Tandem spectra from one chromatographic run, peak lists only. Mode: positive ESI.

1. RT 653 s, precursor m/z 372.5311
mz 116.150 intens 17
mz 135.074 intens 7
mz 268.255 intens 4
mz 273.008 intens 4
mz 282.243 intens 5
mz 283.244 intens 100
mz 284.271 intens 12
mz 289.135 intens 7
mz 300.296 intens 20
mz 301.168 intens 4
mz 309.184 intens 4
mz 310.301 intens 26
mz 311.234 intens 8
mz 335.196 intens 9
mz 353.242 intens 26
mz 354.137 intens 14
mz 354.288 intens 8
mz 355.071 intens 7

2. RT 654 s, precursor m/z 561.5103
mz 275.146 intens 31
mz 293.161 intens 53
mz 329.104 intens 35
mz 333.153 intens 77
mz 373.289 intens 40
mz 377.326 intens 69
mz 389.161 intens 95
mz 398.296 intens 30
mz 429.363 intens 40
mz 435.283 intens 33
mz 461.157 intens 50
mz 496.121 intens 33
mz 529.230 intens 54
mz 540.278 intens 31
mz 541.358 intens 33
mz 542.311 intens 89
mz 543.224 intens 100
mz 545.277 intens 64

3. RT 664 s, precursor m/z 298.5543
mz 113.146 intens 10
mz 142.146 intens 11
mz 165.147 intens 16
mz 172.929 intens 9
mz 207.115 intens 16
mz 219.022 intens 8
mz 240.959 intens 25
mz 242.996 intens 30
mz 243.279 intens 23
mz 253.181 intens 53
mz 261.215 intens 15
mz 264.147 intens 10
mz 268.305 intens 18
mz 270.147 intens 18
mz 279.132 intens 100
mz 279.301 intens 22
mz 280.075 intens 42
mz 281.161 intens 44

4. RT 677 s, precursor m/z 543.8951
mz 173.048 intens 4
mz 175.073 intens 15
mz 187.087 intens 3
mz 189.118 intens 3
mz 195.100 intens 3
mz 199.123 intens 2
mz 213.115 intens 3
mz 215.138 intens 3
mz 233.191 intens 3
mz 251.150 intens 5
mz 267.165 intens 4
mz 269.185 intens 4
mz 375.275 intens 3
mz 377.297 intens 100
mz 378.309 intens 24
mz 393.293 intens 20
mz 394.276 intens 7
mz 411.260 intens 16

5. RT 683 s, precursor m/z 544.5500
mz 173.007 intens 6
mz 175.098 intens 12
mz 187.115 intens 3
mz 215.125 intens 4
mz 251.199 intens 5
mz 267.146 intens 4
mz 269.150 intens 6
mz 376.259 intens 3
mz 377.274 intens 100
mz 378.339 intens 25
mz 379.288 intens 5
mz 393.300 intens 19
mz 411.253 intens 13
mz 412.261 intens 4
mz 511.240 intens 18
mz 512.274 intens 3
mz 525.435 intens 4
mz 526.324 intens 4

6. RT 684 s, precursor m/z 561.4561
mz 261.084 intens 14
mz 311.094 intens 10
mz 329.211 intens 35
mz 331.100 intens 12
mz 393.355 intens 9
mz 397.280 intens 17
mz 403.173 intens 17
mz 404.183 intens 14
mz 411.181 intens 21
mz 429.254 intens 100
mz 430.199 intens 19
mz 446.198 intens 9
mz 453.203 intens 9
mz 469.165 intens 18
mz 529.288 intens 10
mz 543.278 intens 54
mz 544.329 intens 25
mz 545.393 intens 9

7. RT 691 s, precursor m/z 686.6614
mz 337.147 intens 29
mz 341.227 intens 31
mz 377.197 intens 34
mz 398.397 intens 25
mz 406.141 intens 46
mz 430.029 intens 44
mz 520.301 intens 38
mz 542.397 intens 27
mz 547.213 intens 25
mz 642.481 intens 40
mz 643.682 intens 38
mz 651.092 intens 27
mz 652.436 intens 34
mz 662.523 intens 35
mz 667.155 intens 28
mz 667.370 intens 47
mz 668.489 intens 100
mz 669.463 intens 58

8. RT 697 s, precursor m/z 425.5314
mz 255.182 intens 10
mz 281.158 intens 15
mz 283.152 intens 10
mz 299.251 intens 7
mz 301.129 intens 14
mz 325.159 intens 26
mz 326.174 intens 7
mz 337.194 intens 10
mz 355.107 intens 10
mz 365.179 intens 100
mz 366.222 intens 13
mz 379.247 intens 15
mz 389.260 intens 12
mz 390.254 intens 8
mz 406.226 intens 11
mz 407.262 intens 80
mz 408.230 intens 30
mz 409.168 intens 9

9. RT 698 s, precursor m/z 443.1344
mz 145.132 intens 5
mz 273.178 intens 7
mz 281.179 intens 8
mz 283.098 intens 5
mz 301.136 intens 9
mz 315.197 intens 100
mz 316.205 intens 20
mz 317.185 intens 9
mz 343.228 intens 7
mz 379.326 intens 6
mz 395.273 intens 5
mz 397.273 intens 22
mz 405.310 intens 6
mz 407.251 intens 13
mz 423.252 intens 41
mz 424.235 intens 18
mz 425.267 intens 61
mz 426.280 intens 17

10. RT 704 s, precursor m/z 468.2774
mz 190.069 intens 5
mz 207.004 intens 19
mz 208.021 intens 20
mz 236.041 intens 11
mz 297.113 intens 19
mz 325.146 intens 7
mz 381.202 intens 13
mz 382.156 intens 14
mz 383.168 intens 7
mz 396.228 intens 18
mz 397.191 intens 12
mz 398.177 intens 18
mz 422.374 intens 5
mz 424.304 intens 5
mz 449.210 intens 10
mz 450.243 intens 100
mz 451.234 intens 23
mz 452.287 intens 5

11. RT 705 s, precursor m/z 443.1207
mz 205.077 intens 7
mz 299.136 intens 11
mz 301.127 intens 17
mz 315.193 intens 12
mz 317.191 intens 7
mz 379.262 intens 13
mz 381.261 intens 7
mz 397.250 intens 19
mz 398.223 intens 12
mz 405.297 intens 9
mz 407.272 intens 31
mz 408.252 intens 8
mz 409.205 intens 16
mz 415.313 intens 8
mz 423.295 intens 38
mz 424.212 intens 19
mz 425.258 intens 100
mz 426.257 intens 48

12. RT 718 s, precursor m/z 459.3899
mz 313.094 intens 3
mz 315.198 intens 100
mz 316.167 intens 19
mz 317.170 intens 3
mz 333.172 intens 28
mz 334.236 intens 3
mz 335.187 intens 5
mz 353.154 intens 4
mz 361.189 intens 5
mz 399.226 intens 4
mz 412.217 intens 3
mz 423.272 intens 6
mz 425.341 intens 4
mz 426.359 intens 3
mz 439.296 intens 5
mz 440.298 intens 11
mz 441.249 intens 23
mz 442.183 intens 7

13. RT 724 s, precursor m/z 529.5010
mz 329.173 intens 100
mz 343.229 intens 28
mz 377.220 intens 24
mz 395.255 intens 23
mz 397.234 intens 44
mz 411.232 intens 46
mz 413.272 intens 31
mz 425.200 intens 22
mz 458.127 intens 48
mz 479.270 intens 83
mz 480.276 intens 36
mz 483.125 intens 76
mz 484.170 intens 28
mz 495.321 intens 73
mz 497.264 intens 100
mz 498.269 intens 53
mz 510.360 intens 34
mz 511.292 intens 35

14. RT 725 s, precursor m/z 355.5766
mz 133.088 intens 13
mz 161.103 intens 11
mz 179.203 intens 11
mz 187.152 intens 9
mz 204.928 intens 10
mz 214.181 intens 16
mz 231.104 intens 12
mz 245.092 intens 9
mz 285.022 intens 9
mz 297.299 intens 12
mz 310.241 intens 8
mz 315.058 intens 8
mz 321.298 intens 13
mz 323.140 intens 100
mz 336.263 intens 19
mz 337.217 intens 58
mz 338.338 intens 41
mz 339.203 intens 13

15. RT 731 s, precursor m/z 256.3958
mz 100.120 intens 24
mz 102.080 intens 100
mz 107.089 intens 9
mz 109.059 intens 18
mz 116.149 intens 40
mz 117.148 intens 4
mz 121.061 intens 6
mz 125.114 intens 4
mz 130.124 intens 22
mz 144.099 intens 21
mz 158.146 intens 22
mz 163.088 intens 12
mz 172.075 intens 8
mz 186.151 intens 20
mz 195.144 intens 8
mz 199.903 intens 4
mz 200.241 intens 17
mz 239.209 intens 6

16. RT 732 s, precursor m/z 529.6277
mz 329.265 intens 20
mz 341.089 intens 18
mz 343.240 intens 15
mz 379.226 intens 14
mz 397.233 intens 98
mz 398.262 intens 23
mz 413.172 intens 24
mz 429.248 intens 22
mz 458.113 intens 26
mz 479.242 intens 45
mz 480.286 intens 20
mz 483.127 intens 31
mz 484.152 intens 14
mz 495.346 intens 23
mz 496.267 intens 13
mz 497.289 intens 100
mz 498.277 intens 23
mz 511.202 intens 14

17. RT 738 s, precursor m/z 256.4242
mz 102.096 intens 65
mz 102.900 intens 7
mz 116.038 intens 16
mz 130.146 intens 20
mz 147.052 intens 9
mz 149.130 intens 17
mz 163.122 intens 14
mz 172.126 intens 18
mz 185.148 intens 6
mz 186.208 intens 10
mz 200.191 intens 8
mz 201.121 intens 15
mz 214.160 intens 22
mz 219.235 intens 46
mz 220.136 intens 11
mz 227.114 intens 16
mz 237.129 intens 100
mz 239.138 intens 6

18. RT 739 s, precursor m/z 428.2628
mz 182.067 intens 17
mz 214.092 intens 11
mz 215.116 intens 13
mz 219.129 intens 26
mz 233.155 intens 24
mz 240.157 intens 23
mz 247.145 intens 44
mz 356.158 intens 25
mz 358.249 intens 33
mz 381.279 intens 12
mz 382.227 intens 15
mz 392.205 intens 26
mz 393.271 intens 28
mz 400.245 intens 30
mz 408.289 intens 16
mz 409.245 intens 67
mz 410.241 intens 100
mz 411.199 intens 38

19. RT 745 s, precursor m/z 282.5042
mz 109.123 intens 7
mz 111.109 intens 6
mz 121.076 intens 6
mz 123.092 intens 6
mz 135.089 intens 17
mz 137.120 intens 6
mz 149.137 intens 15
mz 151.089 intens 5
mz 163.149 intens 14
mz 165.148 intens 6
mz 170.168 intens 5
mz 177.168 intens 12
mz 191.155 intens 10
mz 226.208 intens 5
mz 247.195 intens 100
mz 248.241 intens 17
mz 265.207 intens 66
mz 266.250 intens 12

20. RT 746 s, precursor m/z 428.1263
mz 214.049 intens 12
mz 285.159 intens 16
mz 301.118 intens 40
mz 302.133 intens 8
mz 303.172 intens 8
mz 356.136 intens 24
mz 358.270 intens 10
mz 366.136 intens 8
mz 367.254 intens 13
mz 381.326 intens 28
mz 382.319 intens 12
mz 384.283 intens 19
mz 391.303 intens 14
mz 392.196 intens 15
mz 400.236 intens 9
mz 408.256 intens 31
mz 409.267 intens 100
mz 410.248 intens 59

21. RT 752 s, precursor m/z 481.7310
mz 355.195 intens 100
mz 356.222 intens 23
mz 357.186 intens 2
mz 423.256 intens 64
mz 463.273 intens 3
mz 465.281 intens 4

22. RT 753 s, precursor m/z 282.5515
mz 107.119 intens 5
mz 109.119 intens 8
mz 111.120 intens 5
mz 114.129 intens 4
mz 121.165 intens 9
mz 123.116 intens 6
mz 135.112 intens 13
mz 137.179 intens 6
mz 149.129 intens 15
mz 151.137 intens 6
mz 163.178 intens 15
mz 165.116 intens 5
mz 177.157 intens 12
mz 191.217 intens 10
mz 247.209 intens 100
mz 248.210 intens 16
mz 265.228 intens 74
mz 266.204 intens 12

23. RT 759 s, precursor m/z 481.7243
mz 325.200 intens 3
mz 339.208 intens 4
mz 355.198 intens 100
mz 356.190 intens 14
mz 423.258 intens 24
mz 449.181 intens 3
mz 463.258 intens 4
mz 464.314 intens 2
mz 465.210 intens 4

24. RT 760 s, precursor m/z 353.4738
mz 111.102 intens 42
mz 118.990 intens 25
mz 137.049 intens 27
mz 149.116 intens 32
mz 155.174 intens 16
mz 217.115 intens 22
mz 222.989 intens 17
mz 231.147 intens 27
mz 233.170 intens 100
mz 239.084 intens 25
mz 240.960 intens 21
mz 270.991 intens 20
mz 305.209 intens 16
mz 319.192 intens 18
mz 321.162 intens 58
mz 333.804 intens 52
mz 335.231 intens 51
mz 337.200 intens 27

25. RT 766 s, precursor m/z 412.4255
mz 170.094 intens 9
mz 182.115 intens 12
mz 201.137 intens 3
mz 213.147 intens 5
mz 214.040 intens 28
mz 215.079 intens 6
mz 217.198 intens 7
mz 225.117 intens 6
mz 231.142 intens 3
mz 243.103 intens 4
mz 324.107 intens 6
mz 355.180 intens 14
mz 356.212 intens 6
mz 371.208 intens 6
mz 384.256 intens 15
mz 385.230 intens 3
mz 394.221 intens 100
mz 395.228 intens 25

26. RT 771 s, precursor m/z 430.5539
mz 214.107 intens 3
mz 316.114 intens 2
mz 383.349 intens 4
mz 393.288 intens 3
mz 394.240 intens 8
mz 395.207 intens 3
mz 411.335 intens 12
mz 412.252 intens 100
mz 413.246 intens 26
mz 414.227 intens 4

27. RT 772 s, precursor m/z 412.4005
mz 170.098 intens 5
mz 182.082 intens 10
mz 214.056 intens 21
mz 215.022 intens 8
mz 217.253 intens 6
mz 225.117 intens 6
mz 269.138 intens 10
mz 323.180 intens 4
mz 324.143 intens 5
mz 355.160 intens 15
mz 365.320 intens 5
mz 371.179 intens 8
mz 375.285 intens 7
mz 383.326 intens 6
mz 384.189 intens 14
mz 393.254 intens 38
mz 394.237 intens 100
mz 395.236 intens 23

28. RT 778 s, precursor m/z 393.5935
mz 125.143 intens 2
mz 223.088 intens 4
mz 227.115 intens 8
mz 239.162 intens 5
mz 249.130 intens 9
mz 250.146 intens 3
mz 251.112 intens 3
mz 253.143 intens 2
mz 267.140 intens 27
mz 268.130 intens 9
mz 281.152 intens 3
mz 291.169 intens 10
mz 292.186 intens 3
mz 305.198 intens 7
mz 309.168 intens 5
mz 323.204 intens 4
mz 375.294 intens 100
mz 376.247 intens 28

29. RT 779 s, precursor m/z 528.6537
mz 340.950 intens 21
mz 379.289 intens 19
mz 397.209 intens 70
mz 439.206 intens 30
mz 455.224 intens 22
mz 456.193 intens 23
mz 458.122 intens 100
mz 459.121 intens 24
mz 483.168 intens 80
mz 484.178 intens 38
mz 486.173 intens 59
mz 487.158 intens 32
mz 488.149 intens 26
mz 506.132 intens 21
mz 506.869 intens 16
mz 507.210 intens 17
mz 510.335 intens 24
mz 525.907 intens 16

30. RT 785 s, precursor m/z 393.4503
mz 185.121 intens 10
mz 213.098 intens 8
mz 249.119 intens 9
mz 251.102 intens 8
mz 253.166 intens 8
mz 265.139 intens 8
mz 267.209 intens 16
mz 268.103 intens 20
mz 269.176 intens 9
mz 279.158 intens 8
mz 291.169 intens 9
mz 305.181 intens 16
mz 309.162 intens 8
mz 323.206 intens 32
mz 333.259 intens 7
mz 335.260 intens 12
mz 375.252 intens 100
mz 376.330 intens 14

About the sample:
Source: Fungi
Acquired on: amaZon X
Preparation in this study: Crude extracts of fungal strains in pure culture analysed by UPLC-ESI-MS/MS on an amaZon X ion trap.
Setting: root endosphere isolate
Material: crude extract of pure fungal culture
Method: UPLC-ESI-MS/MS, amaZon X
Data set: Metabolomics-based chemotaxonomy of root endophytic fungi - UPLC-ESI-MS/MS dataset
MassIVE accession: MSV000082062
